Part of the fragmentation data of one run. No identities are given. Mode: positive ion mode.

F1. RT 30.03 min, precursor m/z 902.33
555.2330:3%
574.3030:7%
592.4375:3%
601.4561:3%
603.5584:4%
623.5331:57%
624.5519:100%
882.5645:7%
883.2841:44%
884.2713:63%

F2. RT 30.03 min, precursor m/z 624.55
169.0848:7%
171.0520:5%
181.1182:7%
183.0918:10%
185.0810:4%
186.2330:5%
187.1291:5%
195.0647:7%
197.9704:8%
199.0255:5%
209.2196:6%
211.1026:12%
213.1997:8%
214.1485:9%
221.2396:8%
223.0589:10%
225.2074:7%
228.2473:6%
237.2659:8%
239.1794:11%
240.2945:7%
241.2018:7%
249.2629:7%
251.1972:5%
254.2928:5%
267.2657:9%
283.3152:6%
293.1735:38%
294.2447:15%
297.2592:6%
313.2728:100%
314.3242:63%
349.3872:7%
350.2977:9%
367.2341:45%
368.2605:28%

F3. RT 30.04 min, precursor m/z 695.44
197.2142:16%
199.1538:10%
201.1245:9%
205.0871:10%
209.1150:10%
211.1793:22%
213.1911:24%
221.0477:12%
223.2472:34%
225.1277:18%
227.1936:11%
232.8694:12%
234.9924:10%
237.2486:12%
238.9932:12%
259.1942:10%
277.2964:13%
293.2175:15%
311.1793:9%
349.3318:14%
367.3824:30%
385.3569:100%
405.3724:9%
423.3627:15%
453.5408:12%
479.3502:12%
523.3818:9%
561.4833:15%
569.6033:10%
585.6199:12%
586.5211:9%
597.7047:10%
603.6635:30%
621.5673:15%
625.7426:15%
639.5390:25%

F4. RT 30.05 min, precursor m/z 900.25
387.4713:3%
599.4592:3%
601.5998:8%
603.6252:3%
623.4966:17%
697.4401:10%
698.6934:29%
699.5660:100%
700.5682:25%
701.6187:3%
880.3215:3%
881.7103:6%
882.9891:5%
883.7476:6%

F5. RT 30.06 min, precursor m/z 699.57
199.1106:15%
203.1618:16%
211.2513:15%
221.1279:20%
225.2040:38%
227.0349:19%
238.1325:16%
241.0787:28%
243.2612:28%
249.1261:17%
255.2260:20%
293.2567:57%
295.2389:22%
324.3151:17%
336.2473:18%
344.3171:15%
368.3397:17%
373.3976:22%
386.6849:100%
388.3699:24%
402.7049:22%
417.4966:26%
465.6686:18%
473.2023:30%
521.4593:15%
522.6002:25%
523.4068:23%
547.8007:48%
550.5477:24%
565.4447:21%
607.5982:26%
614.3369:18%
625.1611:18%
625.8194:23%
643.7341:19%
681.6243:19%

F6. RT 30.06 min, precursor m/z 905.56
264.2888:2%
283.0922:37%
284.0255:2%
386.9595:2%
428.3729:3%
514.4979:3%
516.5662:2%
574.3759:26%
575.4504:14%
576.4438:19%
577.4843:7%
592.4282:13%
593.3378:8%
594.4434:22%
595.4928:8%
603.8082:3%
605.7668:3%
623.6761:7%
624.5991:5%
627.5911:2%
645.5264:100%
646.6260:36%
663.5853:4%
664.7715:2%
697.4806:3%
844.6359:8%
845.6232:3%
846.5200:2%
886.4581:5%
887.5250:5%

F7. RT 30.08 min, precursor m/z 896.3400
293.2438:5%
385.3198:10%
386.4175:2%
387.3365:4%
695.4620:100%
696.5179:53%
697.5889:68%

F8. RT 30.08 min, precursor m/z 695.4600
191.0163:13%
193.1492:15%
196.9937:18%
209.1387:23%
211.1114:27%
213.2653:14%
223.1331:21%
225.1258:19%
227.1283:18%
237.2234:25%
239.2653:27%
250.8604:14%
253.2382:15%
261.2142:12%
265.0677:13%
267.1511:12%
275.2428:14%
277.3473:15%
291.3351:17%
293.1878:17%
317.3079:27%
367.3248:23%
370.8653:13%
385.3680:100%
386.1592:13%
425.3651:16%
452.0319:12%
478.2876:14%
507.5037:12%
537.3135:12%
575.5371:18%
603.6262:18%
604.6856:19%
621.5212:18%
639.4820:16%
659.7131:12%

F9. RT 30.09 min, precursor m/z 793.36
220.9346:10%
235.0722:7%
247.1208:25%
255.1942:14%
273.2053:13%
275.2443:6%
279.0556:9%
289.2413:11%
291.3149:100%
299.1510:13%
307.0431:6%
309.1141:21%
317.2889:17%
323.1333:14%
333.0506:8%
335.0587:50%
343.1961:13%
353.1640:20%
379.1181:6%
387.4479:7%
397.2390:15%
425.1262:9%
441.4176:13%
469.2180:6%
485.2289:21%
513.3347:16%
529.4962:10%
551.4830:9%
557.3140:6%
573.4474:21%
617.5015:11%
661.3464:11%
667.3016:23%
705.4766:35%
710.3706:7%
749.4312:41%

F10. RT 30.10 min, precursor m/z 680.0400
484.3984:3%
544.3261:2%
564.0603:2%
565.5574:3%
567.4702:2%
573.4524:2%
586.1861:2%
596.5182:2%
602.9510:3%
605.4202:4%
607.8653:3%
616.2344:2%
617.1616:2%
618.2974:3%
619.1960:13%
620.1292:4%
621.2413:5%
622.6011:3%
623.3443:8%
634.1622:4%
634.8386:3%
642.9380:5%
647.2264:7%
648.3444:2%
649.5815:4%
661.2482:100%
662.4241:18%
663.5491:4%
670.4605:3%

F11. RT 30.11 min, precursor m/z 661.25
209.1308:4%
222.2180:3%
247.1103:6%
273.2259:3%
278.8393:4%
299.0498:4%
317.2764:5%
333.3734:9%
335.2606:12%
409.8975:6%
435.2872:4%
438.8008:6%
442.1313:11%
443.0073:5%
467.0950:14%
472.3934:5%
535.2750:10%
538.5731:4%
544.0103:5%
544.9603:10%
549.3836:20%
550.5851:4%
551.3079:3%
560.0490:4%
566.1000:8%
572.9842:9%
574.3134:6%
576.6094:3%
582.7065:6%
590.4642:7%
605.4440:100%
606.5314:7%
617.5351:13%
625.1590:5%
643.6516:10%
645.0963:8%

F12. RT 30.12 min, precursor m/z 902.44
574.3760:11%
575.3945:3%
592.4426:6%
601.6208:4%
603.5598:6%
623.5456:47%
624.5507:100%
882.7273:12%
883.3510:43%
884.3558:66%

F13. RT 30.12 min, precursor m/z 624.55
173.2104:4%
183.1031:5%
185.0565:4%
187.1051:5%
197.1576:6%
199.1104:7%
200.9802:5%
209.1153:4%
211.1026:11%
212.1393:5%
213.2601:6%
223.1690:8%
225.1961:6%
226.1086:3%
237.2132:8%
238.0425:4%
239.1240:8%
240.0830:9%
248.1707:3%
251.1748:7%
253.2145:4%
254.2188:4%
265.1860:4%
282.8604:3%
293.2271:31%
294.3333:9%
309.3105:3%
311.3364:16%
312.1782:6%
313.2289:100%
314.3445:38%
350.4189:7%
367.3397:34%
368.2843:21%
461.5660:3%
532.7008:3%

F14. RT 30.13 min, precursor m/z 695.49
195.0347:8%
197.1730:14%
209.2107:17%
211.2640:10%
213.1179:19%
223.1704:23%
225.0736:13%
227.1028:8%
233.1197:7%
237.0270:12%
239.1870:16%
249.2364:15%
265.3192:9%
267.1285:7%
279.2731:13%
289.3335:10%
291.2581:10%
293.2997:16%
305.3298:8%
307.2410:11%
329.2784:9%
339.0286:9%
345.3638:8%
367.2145:17%
369.3310:13%
385.3564:100%
459.3992:13%
469.3802:8%
479.2971:9%
585.5789:18%
603.4374:23%
621.5147:31%
625.7521:12%
639.3939:14%
653.5503:8%
677.6677:16%

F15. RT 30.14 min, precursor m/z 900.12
295.2128:2%
387.3639:3%
388.3116:2%
389.3443:3%
599.4318:4%
601.5858:10%
603.5685:3%
621.6027:2%
623.5972:7%
697.4886:7%
698.5883:18%
699.5597:100%
700.5095:19%
701.5714:3%
797.6190:3%
880.6607:5%
881.6544:11%
882.6760:5%
883.5964:5%

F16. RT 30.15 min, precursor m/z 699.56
211.2196:25%
214.0430:25%
226.1139:30%
227.0269:19%
229.1465:24%
235.8813:19%
243.2067:23%
245.2590:18%
267.2078:20%
293.2708:19%
298.3407:17%
309.1227:17%
311.1755:26%
333.3813:30%
355.3132:17%
369.3910:31%
374.1619:20%
381.3225:25%
386.2010:100%
387.2727:97%
388.4317:62%
389.3190:44%
414.4645:26%
415.4457:25%
428.3764:17%
494.9968:24%
522.6899:17%
587.6116:50%
597.6929:20%
606.6484:25%
607.4937:69%
617.5184:18%
623.9795:18%
625.7772:25%
643.4471:28%
681.7482:40%

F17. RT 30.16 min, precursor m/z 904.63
283.0914:31%
415.4401:2%
428.4451:3%
514.3649:6%
574.3679:53%
575.4525:16%
576.4615:17%
577.5261:3%
592.4290:27%
593.4853:10%
594.4468:20%
595.4510:6%
602.9772:4%
603.6795:10%
604.5285:6%
605.6335:2%
623.4760:11%
624.4811:5%
625.5314:5%
626.5630:12%
643.5649:4%
645.5047:100%
663.5972:4%
695.5173:3%
697.4836:3%
715.5337:3%
842.5893:5%
843.5195:2%
844.7460:5%
845.7819:3%
885.2786:4%
886.2349:18%

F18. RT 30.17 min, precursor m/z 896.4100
293.2767:5%
385.3697:9%
386.3359:2%
387.3964:3%
695.4926:100%
696.5411:61%
697.5042:76%

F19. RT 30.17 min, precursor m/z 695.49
197.1461:15%
199.1559:27%
201.1210:18%
209.1501:25%
211.1837:14%
223.1374:13%
227.2396:23%
234.8690:28%
243.2924:12%
251.1170:18%
253.2230:20%
255.1669:12%
257.2094:16%
259.3205:21%
265.1151:20%
293.0953:16%
349.4301:16%
361.3699:22%
369.3499:15%
385.2792:100%
386.4386:22%
409.4171:14%
479.4382:15%
519.6626:17%
532.5087:16%
537.5500:15%
545.3523:26%
575.8029:13%
601.9030:16%
603.6219:25%
611.6048:33%
613.4854:14%
621.5037:40%
625.5986:16%
639.3672:16%
677.6711:24%

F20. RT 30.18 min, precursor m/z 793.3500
219.0972:7%
235.0191:10%
247.2912:11%
265.3115:19%
273.3422:6%
289.3174:10%
291.3170:100%
296.9848:6%
299.2034:24%
306.8649:8%
309.2068:19%
333.1703:6%
335.2871:42%
343.3467:20%
351.4051:9%
353.2485:19%
371.2874:6%
386.8336:12%
397.2590:12%
423.3346:6%
441.0977:29%
466.9837:11%
485.3482:13%
529.3622:13%
573.3057:8%
599.0112:10%
617.2781:10%
645.6412:7%
661.4617:19%
666.9163:11%
667.5688:11%
671.7319:15%
692.4272:20%
705.4533:48%
749.4774:69%
775.3094:6%

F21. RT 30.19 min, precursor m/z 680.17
291.2050:4%
368.3413:2%
379.2380:3%
423.3155:3%
484.3858:2%
485.0813:6%
506.4274:2%
528.9359:3%
567.3282:3%
573.4692:3%
579.4474:2%
597.4576:3%
605.5900:5%
606.5605:2%
608.7693:2%
616.4017:2%
617.3990:4%
618.2694:5%
619.1757:15%
620.7278:2%
621.7266:2%
622.7466:7%
623.3813:11%
634.4600:2%
635.3539:4%
636.5930:2%
642.9995:3%
647.2429:4%
648.4152:3%
661.3109:100%
662.3931:33%
663.4380:5%
669.9171:4%

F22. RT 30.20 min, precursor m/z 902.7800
574.3500:13%
575.4190:3%
592.3901:6%
593.5261:3%
601.5873:4%
603.5756:7%
623.6862:28%
624.5589:100%
625.5989:16%
643.5244:4%
695.4938:2%
883.5048:14%
884.2654:79%
885.3608:10%

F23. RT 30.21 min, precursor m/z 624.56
169.1409:10%
171.1617:8%
173.0191:5%
181.0741:5%
183.1962:8%
186.1584:5%
197.2063:12%
199.1678:11%
201.1162:5%
209.1599:5%
211.0845:13%
212.1580:5%
219.1100:4%
223.0347:9%
225.1379:4%
227.2793:5%
228.1882:10%
237.2664:12%
240.0968:6%
241.1019:4%
242.2814:10%
249.2029:5%
254.1930:7%
261.3265:5%
265.3278:7%
293.2507:25%
294.2456:15%
311.3625:18%
313.2802:100%
314.2529:61%
332.1456:6%
350.2210:8%
367.3715:37%
368.2978:34%
532.4722:9%
544.5306:6%

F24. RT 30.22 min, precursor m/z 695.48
195.2314:11%
199.1571:19%
211.2396:13%
212.9606:12%
227.0941:16%
235.2040:14%
239.0889:14%
251.2102:14%
273.2108:11%
291.2850:13%
303.2646:18%
313.2141:12%
325.3256:15%
331.4113:11%
333.3714:12%
343.3613:10%
345.3978:24%
367.0745:15%
369.3952:12%
385.3047:100%
399.4838:10%
439.4689:11%
505.4276:13%
506.9553:12%
519.4604:12%
557.4639:10%
561.5552:11%
579.4874:13%
603.5908:46%
611.5307:18%
613.5756:16%
621.4864:15%
625.3439:15%
626.5153:13%
639.5823:11%
677.7657:26%

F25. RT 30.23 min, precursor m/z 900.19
293.2897:3%
295.3284:2%
386.2396:2%
387.1937:4%
599.5200:7%
600.7338:3%
601.5895:13%
602.8242:2%
603.6089:5%
621.5047:10%
622.5656:5%
623.5263:19%
697.4793:10%
698.6988:29%
699.5460:100%
700.5259:24%
701.5461:6%
811.1502:2%
880.5702:4%
881.2099:13%
881.9330:13%
882.8661:15%
883.6602:10%

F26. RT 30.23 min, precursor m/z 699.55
189.0809:29%
211.0702:35%
213.2510:42%
240.1771:22%
244.2386:35%
247.2283:23%
264.2404:39%
271.3262:27%
282.1309:43%
304.1987:26%
315.3796:23%
318.3707:39%
370.4346:50%
387.0024:77%
388.4197:48%
389.3941:28%
400.4893:81%
411.2372:30%
417.6867:34%
419.2751:31%
441.4236:23%
490.5743:21%
523.5084:22%
573.7237:22%
575.3792:52%
584.7346:34%
589.4572:30%
606.4973:45%
613.8312:23%
616.4959:29%
618.7297:34%
624.7985:29%
628.7662:41%
643.7297:39%
656.2846:45%
681.8859:100%

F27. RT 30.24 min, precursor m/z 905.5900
282.9560:34%
284.1186:4%
415.3178:3%
426.3115:4%
428.4378:2%
516.3824:3%
574.3355:32%
575.4785:23%
576.4658:19%
577.5134:5%
592.4644:9%
593.4116:12%
594.3495:17%
595.4465:4%
603.3793:6%
604.5333:6%
605.6760:4%
623.4988:9%
624.6361:7%
626.5753:2%
643.5172:8%
644.7471:16%
645.5551:100%
646.5304:40%
649.4072:3%
663.5101:6%
696.5333:2%
843.6918:4%
844.6682:7%
845.5692:3%
846.7830:4%
885.7862:3%
886.9019:5%
887.9274:2%

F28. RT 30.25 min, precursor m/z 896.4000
293.2650:6%
385.2065:10%
386.3132:2%
387.4351:4%
611.4477:3%
695.4800:100%
696.4681:62%
697.5579:80%
713.7073:2%

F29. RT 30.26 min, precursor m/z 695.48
195.1497:11%
203.1713:10%
210.9832:11%
225.1855:11%
251.0547:12%
253.2329:11%
275.2658:11%
285.2500:12%
293.0700:22%
303.3386:17%
341.1586:11%
359.1802:12%
367.2598:20%
369.2097:10%
385.3625:100%
399.4293:10%
439.4890:16%
442.2134:11%
463.5103:10%
467.4524:10%
493.5353:15%
505.4034:12%
523.5386:9%
527.3781:10%
585.5718:26%
587.4574:10%
593.4896:11%
599.2304:12%
603.5272:36%
604.6384:15%
611.5099:12%
621.5773:40%
622.5963:12%
625.3020:11%
639.6533:25%
677.6395:14%

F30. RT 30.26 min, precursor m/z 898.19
293.1875:3%
385.3812:4%
387.3044:5%
697.4746:100%
698.5209:37%
699.4934:13%

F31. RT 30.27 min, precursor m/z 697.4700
195.0619:26%
197.0567:22%
207.1171:28%
211.0495:44%
213.1787:25%
219.1089:28%
221.0317:24%
223.1739:26%
225.2180:46%
227.1305:29%
237.2022:26%
241.0918:29%
264.2852:21%
293.3213:21%
295.2828:60%
333.3522:29%
367.1523:33%
369.4080:46%
383.2766:21%
385.3318:100%
386.4473:49%
387.3398:99%
388.2256:26%
397.2160:25%
427.3873:22%
443.4420:25%
477.5385:22%
508.5959:23%
509.6069:26%
587.4048:23%
605.4727:83%
613.5010:48%
623.3405:58%
627.6193:34%
641.6584:34%
679.5656:50%

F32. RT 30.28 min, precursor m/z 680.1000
291.2917:4%
309.1292:2%
443.1324:2%
485.1761:6%
536.4982:2%
557.1217:2%
567.1629:5%
594.3801:3%
596.7983:6%
597.6885:3%
599.5113:3%
603.3467:3%
604.4261:2%
605.3748:5%
606.2404:3%
614.3116:3%
616.4431:4%
617.2960:3%
618.9355:12%
619.7606:3%
621.5574:3%
622.7101:6%
623.3817:14%
624.4039:10%
634.1161:3%
635.2574:6%
637.9434:4%
643.0775:8%
647.5524:2%
657.2977:3%
660.7840:15%
661.4080:100%
662.3444:38%
663.4882:6%
669.5811:4%
671.0124:3%

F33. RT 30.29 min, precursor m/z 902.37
283.0066:3%
555.2181:2%
556.1870:3%
574.4232:19%
575.3557:3%
592.3981:12%
593.4421:3%
601.5170:5%
602.4247:2%
603.5632:13%
623.5257:64%
624.5475:100%
643.5300:7%
695.5834:2%
701.6428:2%
842.5137:3%
843.5965:2%
882.4390:4%
883.2090:58%
884.2501:72%
885.8475:2%

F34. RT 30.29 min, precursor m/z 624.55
171.1376:4%
181.0873:11%
185.0409:7%
195.1469:6%
196.1355:3%
197.1738:12%
199.1218:5%
211.1319:9%
212.0988:4%
213.1952:10%
223.2355:7%
224.2137:5%
225.1777:13%
235.0375:4%
237.2637:6%
239.0916:11%
242.2137:4%
253.3152:5%
265.2061:11%
269.3308:5%
293.2953:36%
294.3354:13%
297.3537:4%
299.2286:4%
307.3404:6%
308.2740:8%
313.1936:100%
314.3121:47%
322.3967:3%
332.2685:4%
349.1553:3%
350.2582:4%
367.2020:33%
368.4330:16%
384.3174:4%
532.7973:4%

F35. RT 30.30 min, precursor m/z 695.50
199.1661:19%
206.9924:12%
211.1863:29%
213.1605:21%
214.9724:13%
221.1727:19%
223.0788:19%
225.1650:13%
227.1697:22%
233.2003:17%
235.2120:20%
239.1600:25%
253.1163:13%
257.1542:16%
291.3243:14%
297.1745:14%
299.1873:15%
311.2137:18%
329.2863:15%
331.3394:19%
367.2561:26%
385.3035:100%
427.4846:13%
465.4791:18%
467.4583:18%
493.4154:13%
551.4721:13%
561.5305:29%
599.5693:16%
603.4466:45%
611.4467:44%
613.5556:19%
621.6611:31%
626.6794:22%
639.6213:27%
677.5074:35%

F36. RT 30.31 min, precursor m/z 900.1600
387.2572:2%
388.2867:2%
587.3866:3%
599.5599:6%
600.6233:3%
601.5286:15%
602.5847:3%
603.5812:6%
621.5555:13%
622.5218:13%
623.4950:4%
697.5904:7%
698.7587:20%
699.5584:100%
700.5760:30%
701.5953:6%
880.6328:8%
881.5505:29%
882.5501:15%
883.6596:8%
885.6647:2%

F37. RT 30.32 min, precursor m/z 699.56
197.0990:21%
203.0567:40%
214.9614:20%
225.1559:20%
226.9279:17%
228.2186:28%
231.0405:39%
239.2045:34%
240.0687:19%
260.2128:28%
268.2036:37%
270.9859:22%
293.1197:22%
295.3087:37%
373.3998:16%
383.6822:46%
387.2640:43%
388.4404:65%
389.3622:100%
409.8178:25%
431.4803:18%
454.1589:16%
496.0024:19%
522.9415:17%
533.5117:32%
548.5702:19%
581.4984:21%
587.6035:19%
604.5056:21%
607.4026:35%
615.4716:25%
625.2982:26%
633.7764:22%
643.2895:27%
663.6430:26%
681.6852:20%

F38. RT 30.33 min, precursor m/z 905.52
282.9393:36%
426.4202:2%
428.3502:3%
516.4687:2%
574.3770:27%
575.4269:18%
576.4677:21%
577.4340:5%
592.4244:14%
593.4365:11%
594.4841:17%
595.5429:4%
603.6674:8%
604.6346:8%
605.5355:6%
606.5320:3%
623.5217:9%
624.5854:4%
626.4337:2%
643.4944:20%
644.7369:17%
645.5322:100%
646.6306:33%
649.3570:3%
663.4651:2%
664.3613:3%
696.7285:2%
697.5286:3%
715.6417:3%
843.5773:3%
844.4886:3%
845.6963:4%
885.9327:4%
886.9424:8%
887.7398:2%
888.4357:3%

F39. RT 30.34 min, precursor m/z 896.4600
293.2780:7%
385.2510:12%
386.3096:3%
387.3867:4%
603.5431:2%
695.5523:100%
696.5173:66%
697.5867:93%
713.6682:2%
793.5838:2%

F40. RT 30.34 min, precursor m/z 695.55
199.1719:24%
207.0533:19%
209.1447:13%
211.2159:14%
221.1315:25%
223.1017:18%
227.2282:17%
251.1788:23%
261.1603:13%
273.2491:12%
291.2525:19%
293.2727:20%
307.1749:19%
319.2191:14%
331.0613:16%
357.3278:16%
369.3080:15%
383.2504:29%
385.3157:100%
386.4545:34%
387.2750:33%
425.3356:21%
456.3844:14%
465.3668:13%
493.4586:20%
495.5350:15%
545.5154:12%
547.6452:12%
555.7517:13%
603.5115:38%
611.7053:23%
621.5219:61%
622.9592:15%
639.6977:29%
640.4451:19%
677.9446:22%

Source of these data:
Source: Pelagomonas sp.
Instrument: LTQ XL
Preparation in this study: Total lipid extracts of phytoplankton cultures analysed by LC-MS on an LTQ XL in positive ion mode.
Strain: CCMP1756
Extract: total lipid extract
Method: LTQ XL, positive mode
Medium: iron-free medium
Dataset: Eukaryotic marine phytoplankton cultures total lipid extracts positive mode
